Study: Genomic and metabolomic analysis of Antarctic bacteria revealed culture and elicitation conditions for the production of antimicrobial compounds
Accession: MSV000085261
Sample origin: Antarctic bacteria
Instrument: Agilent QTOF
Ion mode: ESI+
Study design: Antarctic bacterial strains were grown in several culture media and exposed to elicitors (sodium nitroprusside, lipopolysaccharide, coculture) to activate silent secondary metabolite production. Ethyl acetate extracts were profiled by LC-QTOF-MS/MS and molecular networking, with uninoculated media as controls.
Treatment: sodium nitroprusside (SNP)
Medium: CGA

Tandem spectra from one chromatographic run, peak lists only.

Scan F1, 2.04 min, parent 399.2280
187.0791 352
187.1361 382
279.1429 188
321.1898 183
329.2087 166
339.1985 474
371.2194 331
373.2262 263
374.9517 188
381.2115 999

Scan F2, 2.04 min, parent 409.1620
83.0437 999
220.1391 600
221.1125 848
245.0822 527
366.2119 503
368.2214 485
375.1791 450
378.2224 443
384.2216 543
394.2085 739

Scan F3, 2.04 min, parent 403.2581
124.0687 25
175.0817 69
187.0843 28
205.0941 30
340.0692 36
353.2005 25
372.1983 25
376.9626 25
385.2399 61
403.2542 999

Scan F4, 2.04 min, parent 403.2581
58.0727 227
71.0832 353
95.0436 209
145.0672 260
160.0725 193
173.0669 373
175.0829 999
177.0600 235
187.0824 470
215.0737 232

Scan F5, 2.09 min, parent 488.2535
98.0252 29
152.0856 16
158.9620 23
260.1412 34
282.0788 22
331.1667 16
404.2227 22
458.2356 23
475.7306 16
488.2537 999

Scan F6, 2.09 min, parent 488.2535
345.2161 345
361.2089 252
362.2151 348
372.1312 368
386.2338 272
389.2096 432
404.2308 999
405.2329 521
430.2120 259
456.2311 290

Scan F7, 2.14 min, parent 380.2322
108.0790 10
178.9697 21
204.0075 15
218.1200 31
348.2018 13
350.2171 12
362.2161 60
363.3076 19
367.1210 19
380.2317 999

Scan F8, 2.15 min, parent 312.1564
56.0565 152
119.0365 137
122.1012 61
133.0430 118
145.0720 141
187.1539 79
205.0613 83
236.1358 102
246.1349 75
312.1534 999

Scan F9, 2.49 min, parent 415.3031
85.0162 48
415.3051 999

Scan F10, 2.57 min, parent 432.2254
378.2021 24
387.3622 21
400.1982 100
401.2112 48
402.2151 17
419.8046 44
429.7437 7
429.8870 8
432.2214 999

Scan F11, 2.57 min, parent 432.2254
89.0559 42
226.7748 46
377.1075 38
378.2242 52
400.1981 999
401.2063 457
402.2046 115
403.2114 43
417.1937 110
432.2216 310

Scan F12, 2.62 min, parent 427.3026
69.0671 394
79.0323 322
107.0857 999
172.1058 757
186.1248 676
198.0610 765
226.0881 296
248.0789 581
252.1059 412
283.2707 968

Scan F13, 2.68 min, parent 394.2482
238.0987 122
252.1142 173
253.1225 140
264.1118 164
290.1269 163
304.1404 123
347.1973 316
348.1972 197
362.2210 999
363.2225 332

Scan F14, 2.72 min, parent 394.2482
110.0984 41
238.0922 50
264.1108 41
276.1473 42
304.1379 28
349.3050 34
362.2212 999
363.2254 470
364.2227 153
394.2488 402

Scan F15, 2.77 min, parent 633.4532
89.0625 65
123.9375 71
163.1495 31
213.1074 40
376.1142 31
407.2122 36
421.2150 26
507.2932 31
578.3403 42
633.4503 999

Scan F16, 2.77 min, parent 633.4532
140.0648 177
283.2628 87
309.2852 79
387.1722 116
394.2181 134
462.1753 55
524.3962 67
601.3660 144
602.3740 214
633.4529 999

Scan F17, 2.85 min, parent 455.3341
455.2283 14
455.3320 999
455.4275 7
455.5530 12

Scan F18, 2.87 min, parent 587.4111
159.8618 6
531.4641 5
585.6222 9
587.4125 999

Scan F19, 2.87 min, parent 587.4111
110.0944 8
350.2812 8
498.9021 5
521.2253 11
584.1840 13
585.1035 6
587.4116 999

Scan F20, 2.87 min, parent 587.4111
110.0300 31
117.0669 30
173.1328 41
246.0924 24
261.1329 18
331.1705 30
346.2225 22
451.2711 20
544.3470 32
587.4127 999

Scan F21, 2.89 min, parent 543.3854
160.0334 11
321.9569 16
482.2070 16
540.8192 11
541.4853 6
543.3852 999

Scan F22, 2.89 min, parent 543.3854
459.0441 29
543.3826 999

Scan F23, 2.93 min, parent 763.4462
364.2390 999
365.2396 212
366.2370 27
763.4474 236

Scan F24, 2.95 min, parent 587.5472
246.0921 6
587.5485 999

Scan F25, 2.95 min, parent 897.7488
776.8076 6
833.7688 7
872.8152 5
897.7480 999

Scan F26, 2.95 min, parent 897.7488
261.2120 15
319.2203 18
321.2391 6
400.2632 9
579.5302 14
613.4498 9
615.4911 14
641.5045 9
832.5318 9
897.7540 999

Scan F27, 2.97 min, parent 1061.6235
402.2138 149
697.2609 48
788.4064 88
806.5702 96
914.5420 24
1057.3243 81
1061.6329 999

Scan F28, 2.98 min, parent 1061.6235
433.1858 72
480.4081 65
532.2725 61
581.4799 22
595.4202 87
689.5878 69
973.8975 35
990.5598 55
1029.8185 117
1061.6255 999

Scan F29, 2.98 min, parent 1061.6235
57.0373 543
59.0492 407
99.0798 814
174.1365 295
407.2957 418
519.3331 370
600.3748 309
735.4604 322
843.1903 296
1061.6221 999

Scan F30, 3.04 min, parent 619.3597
363.2129 10
590.0903 12
617.5939 9
619.3598 999

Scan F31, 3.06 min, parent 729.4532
158.1219 39
691.3926 10
725.0975 33
729.4523 999

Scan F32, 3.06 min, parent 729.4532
141.0883 50
181.9898 116
233.0748 45
253.1284 27
359.2108 160
361.2161 58
413.1229 85
557.3301 87
674.5491 36
729.4562 999

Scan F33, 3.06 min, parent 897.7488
258.1978 15
319.2329 13
321.2378 22
643.7112 7
830.8855 8
869.8750 6
893.6312 9
897.7507 999

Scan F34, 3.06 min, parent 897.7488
163.1557 21
233.2247 13
319.2273 26
321.2447 29
512.9867 13
613.4728 12
616.4873 22
641.5131 16
765.2004 19
897.7504 999

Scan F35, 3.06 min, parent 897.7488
69.0687 96
319.2188 108
320.2321 59
321.2411 99
322.2480 56
575.4903 68
613.4839 77
615.4940 54
642.5098 96
897.7494 999

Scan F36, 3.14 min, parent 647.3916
647.3948 999
647.7194 9

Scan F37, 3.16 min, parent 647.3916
422.8633 5
580.3213 19
647.3926 999

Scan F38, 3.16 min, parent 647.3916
330.8649 8
392.2154 22
464.9444 17
631.4783 26
647.3920 999

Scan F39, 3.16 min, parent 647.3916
121.0626 37
311.2400 33
329.2354 120
336.1683 18
363.1379 42
391.1548 65
391.2041 42
527.3183 68
631.4100 14
647.3880 999

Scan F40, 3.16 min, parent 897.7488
319.2233 13
615.4816 8
835.7411 7
892.7662 5
897.7537 999

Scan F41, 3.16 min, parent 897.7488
69.0676 10
252.1253 8
319.2209 6
321.2310 6
586.9033 5
613.4944 12
641.5156 14
642.5093 7
897.7536 999

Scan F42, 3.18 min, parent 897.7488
289.2023 15
319.2189 16
321.2379 12
322.2488 9
430.9360 23
493.3778 14
892.6422 6
895.2062 10
897.7521 999

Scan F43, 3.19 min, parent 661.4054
73.0261 79
111.0434 67
119.0453 104
307.3097 87
309.2721 132
327.0774 105
393.2244 72
405.1432 111
542.3392 69
661.4028 999

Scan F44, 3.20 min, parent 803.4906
803.4937 999

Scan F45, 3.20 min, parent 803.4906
803.4943 999

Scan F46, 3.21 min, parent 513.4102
122.9357 999
310.0144 259
396.3362 798
505.5873 399

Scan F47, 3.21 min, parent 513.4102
84.0855 151
95.0482 306
111.0423 131
119.0886 42
185.0737 161
231.0999 43
350.4331 41
395.3110 131
478.7651 114
513.4109 999

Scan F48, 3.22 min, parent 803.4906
686.5294 7
803.4958 999

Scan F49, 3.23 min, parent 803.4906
389.2170 6
803.4944 999

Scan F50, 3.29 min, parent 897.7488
137.0929 11
319.2403 24
321.2258 5
365.2376 17
428.6751 5
619.5184 23
892.3130 5
895.3165 30
897.7557 999

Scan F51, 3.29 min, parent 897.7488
89.0575 34
319.2215 128
320.2343 34
321.2466 89
322.2345 36
614.4809 57
615.4943 66
641.5092 119
642.5063 49
897.7547 999

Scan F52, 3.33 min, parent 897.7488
57.0702 22
310.3151 15
321.2255 5
626.7455 7
722.9583 12
859.4844 9
860.7721 8
869.3354 10
897.7527 999

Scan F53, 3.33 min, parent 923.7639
161.1310 10
319.2187 18
430.9116 7
695.4004 22
695.4321 9
789.0054 8
855.8589 6
920.7352 7
922.1913 5
923.7679 999

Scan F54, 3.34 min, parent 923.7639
99.0788 16
109.1033 24
319.2198 18
320.2318 10
335.2828 13
639.5218 9
641.5059 12
695.4128 36
852.5681 12
923.7694 999

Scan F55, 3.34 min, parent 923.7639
153.1233 28
319.2221 157
321.2411 65
605.5623 27
639.5036 50
641.5129 115
642.5054 65
695.4147 113
696.4221 61
923.7676 999

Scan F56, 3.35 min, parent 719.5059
379.1649 6
435.2345 91
436.2284 6
436.2630 9
636.6343 14
717.9207 8
719.5064 999

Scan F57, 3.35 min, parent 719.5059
274.1454 15
435.2341 683
436.2351 200
453.2453 53
571.1528 18
719.5052 999

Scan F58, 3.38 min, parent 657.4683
592.9016 25
653.3021 7
655.3452 22
657.4683 999

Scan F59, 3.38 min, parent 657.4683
281.0110 29
295.2192 41
301.1133 13
317.1565 103
602.3939 80
641.4340 22
653.6468 15
657.4672 999

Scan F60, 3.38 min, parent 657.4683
85.0299 128
136.1228 130
262.1133 61
317.1638 645
317.1810 478
318.1713 133
341.2996 200
602.4021 57
603.4069 172
657.4704 999

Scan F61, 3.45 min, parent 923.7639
319.2284 41
345.2359 13
641.5303 7
919.7161 6
920.9960 5
923.7690 999

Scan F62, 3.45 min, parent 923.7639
319.2218 15
465.3034 11
509.9284 11
579.0983 12
627.5287 7
639.4938 11
639.5166 11
641.5145 11
909.9912 9
923.7685 999

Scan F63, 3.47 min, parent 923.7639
227.1965 5
319.2141 6
335.2634 7
639.3134 9
639.4866 13
641.5132 12
790.8939 7
918.8039 7
923.7676 999

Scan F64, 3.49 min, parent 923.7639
319.2210 9
319.2404 7
641.5044 10
742.9466 6
894.4001 12
923.7686 999

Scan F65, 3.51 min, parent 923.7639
145.0854 6
194.0569 10
291.1867 6
319.2133 29
639.4987 9
641.4854 5
923.7685 999

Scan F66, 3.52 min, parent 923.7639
81.0690 19
261.1721 10
364.2296 11
486.2988 8
643.4495 8
643.5117 7
816.0917 8
896.6808 8
919.0109 7
923.7673 999

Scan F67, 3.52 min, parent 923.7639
81.0691 105
83.0831 39
95.0875 50
319.2229 282
321.2480 27
639.4935 76
640.5049 46
641.5206 70
642.5159 46
923.7676 999

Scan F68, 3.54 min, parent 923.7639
71.0833 29
639.5082 9
815.8288 8
923.7672 999

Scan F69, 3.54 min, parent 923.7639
145.0806 6
319.2218 31
320.2230 7
430.9144 8
606.5419 9
627.5252 7
639.5042 10
640.4882 6
655.4608 15
923.7673 999

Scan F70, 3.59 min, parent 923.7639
319.2189 22
321.2335 15
431.0729 6
550.1708 6
599.4943 21
641.5070 6
732.3243 14
918.9811 6
919.0872 8
923.7683 999

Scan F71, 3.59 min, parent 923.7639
107.9613 16
109.1026 7
319.2264 12
407.2191 12
639.4944 13
641.5073 9
651.8820 6
755.5424 6
840.5634 6
923.7681 999

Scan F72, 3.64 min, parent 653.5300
269.2386 8
449.3019 12
653.5309 999

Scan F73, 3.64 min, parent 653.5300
179.0795 7
267.2721 6
296.9926 9
442.2618 10
443.2546 19
484.3130 7
520.2794 15
621.5367 23
651.0569 5
653.5314 999

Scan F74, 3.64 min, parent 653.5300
59.0604 18
129.9854 23
145.0962 26
191.0254 21
427.2339 22
443.2619 144
462.2223 17
489.2959 15
505.2603 20
653.5310 999

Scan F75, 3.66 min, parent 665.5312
665.4751 7
665.5325 999
665.9583 10

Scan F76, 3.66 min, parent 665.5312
140.0665 5
384.3069 7
609.3875 7
665.5330 999

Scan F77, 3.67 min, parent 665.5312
58.0723 28
192.0782 28
309.1762 13
310.1783 24
311.2917 122
341.2970 17
343.3126 14
381.2814 31
637.3970 15
665.5330 999

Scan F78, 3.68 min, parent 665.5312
665.1595 5
665.3051 6
665.4724 5
665.5342 999
665.8751 5

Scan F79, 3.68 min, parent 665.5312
384.2928 7
609.3851 8
665.5348 999

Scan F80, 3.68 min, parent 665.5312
311.3030 9
312.2955 7
328.0758 17
411.3141 7
420.1512 18
425.3267 11
440.2008 9
440.2233 6
496.2674 21
665.5331 999

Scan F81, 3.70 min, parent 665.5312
262.7698 7
496.2628 6
552.3621 21
553.3180 30
609.3983 57
620.0706 25
661.0835 6
665.5350 999

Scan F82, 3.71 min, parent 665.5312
57.0711 25
496.2650 25
497.2781 28
553.3374 30
554.2244 22
608.3794 20
609.3925 55
610.4117 42
662.1597 15
665.5300 999

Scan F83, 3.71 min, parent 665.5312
57.0679 165
384.1487 98
385.1458 118
440.2043 129
441.2156 125
496.2654 434
497.2638 457
498.2789 100
630.3697 81
665.5326 999

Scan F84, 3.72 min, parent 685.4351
85.1011 6
685.4404 999

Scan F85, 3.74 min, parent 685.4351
685.3623 6
685.4409 999

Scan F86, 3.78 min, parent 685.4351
272.2527 8
685.4382 999

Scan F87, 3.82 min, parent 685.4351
156.0380 11
685.4373 999

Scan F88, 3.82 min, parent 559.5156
270.2501 86
559.5189 999

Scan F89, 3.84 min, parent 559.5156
500.3808 12
559.5166 999

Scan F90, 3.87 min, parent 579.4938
196.1081 148
291.9906 48
295.2372 47
363.1985 34
378.2647 36
416.0360 109
490.1597 46
579.4916 999

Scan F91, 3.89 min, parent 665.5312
145.1255 6
571.4340 6
606.3651 21
606.3999 13
661.4124 7
665.5320 999

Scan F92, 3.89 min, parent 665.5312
226.9494 26
283.2640 11
310.2825 11
312.2930 13
359.2094 12
498.2737 18
553.3294 40
606.3794 12
609.3885 12
665.5312 999

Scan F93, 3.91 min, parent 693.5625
335.3450 9
690.3745 5
693.5645 999

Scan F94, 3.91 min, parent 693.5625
57.0673 28
311.3020 10
424.3506 24
437.3311 14
438.3279 15
519.2457 10
600.0860 15
650.3431 18
669.3513 12
693.5639 999

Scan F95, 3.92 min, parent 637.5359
73.0943 15
283.2528 11
440.2230 6
619.5195 9
621.5626 16
637.5384 999

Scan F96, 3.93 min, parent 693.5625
693.1630 8
693.4839 14
693.5634 999
693.9498 6

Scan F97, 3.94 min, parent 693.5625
147.0683 6
227.0351 7
228.1310 7
677.9929 6
693.5634 999

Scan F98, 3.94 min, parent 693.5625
186.0919 8
311.2949 11
312.2918 18
378.2308 9
388.2236 34
607.3771 25
624.1403 11
689.7912 10
690.9744 8
693.5637 999

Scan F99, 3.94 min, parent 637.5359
174.1404 48
283.2586 34
354.3312 41
375.2310 38
637.5347 999

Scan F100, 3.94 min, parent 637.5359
81.0303 29
191.1831 100
283.2585 85
311.2935 109
313.2686 13
382.3575 82
622.4139 65
637.5373 999

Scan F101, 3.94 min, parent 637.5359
57.0706 235
85.1034 115
184.1212 246
283.2639 552
284.2615 189
311.2966 228
338.1301 99
374.2002 147
620.3683 183
637.5410 999

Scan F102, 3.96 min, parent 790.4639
100.0492 29
364.2384 999
365.2365 168
378.2595 385
379.2537 51
392.2682 279
393.2777 129
394.2491 122
728.4826 28
790.4668 65

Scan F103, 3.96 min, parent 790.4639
234.0958 41
336.2012 35
364.2381 999
365.2436 265
378.2507 414
379.2603 203
392.2714 359
393.2614 51
394.2419 98
574.3474 49

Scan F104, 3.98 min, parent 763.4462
364.2399 999
365.2404 323
763.4482 247

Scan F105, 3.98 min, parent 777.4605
283.6851 21
315.8011 49
364.2362 798
365.2384 144
366.2434 36
378.2516 999
379.2565 203
379.7790 20
777.4568 597

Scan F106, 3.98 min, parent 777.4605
267.1374 33
352.8884 42
364.2360 999
365.2379 344
366.2368 35
378.2521 849
379.2541 301

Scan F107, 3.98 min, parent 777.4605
176.0176 28
364.2377 999
364.2872 29
365.2405 333
366.2376 25
378.2504 649
379.2569 281
380.2547 57
560.5099 29
731.4992 25

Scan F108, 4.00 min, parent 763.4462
102.1268 143
364.2356 999
365.2506 318
572.1739 38

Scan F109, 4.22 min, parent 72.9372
55.9331 288
56.9415 999
72.9361 529
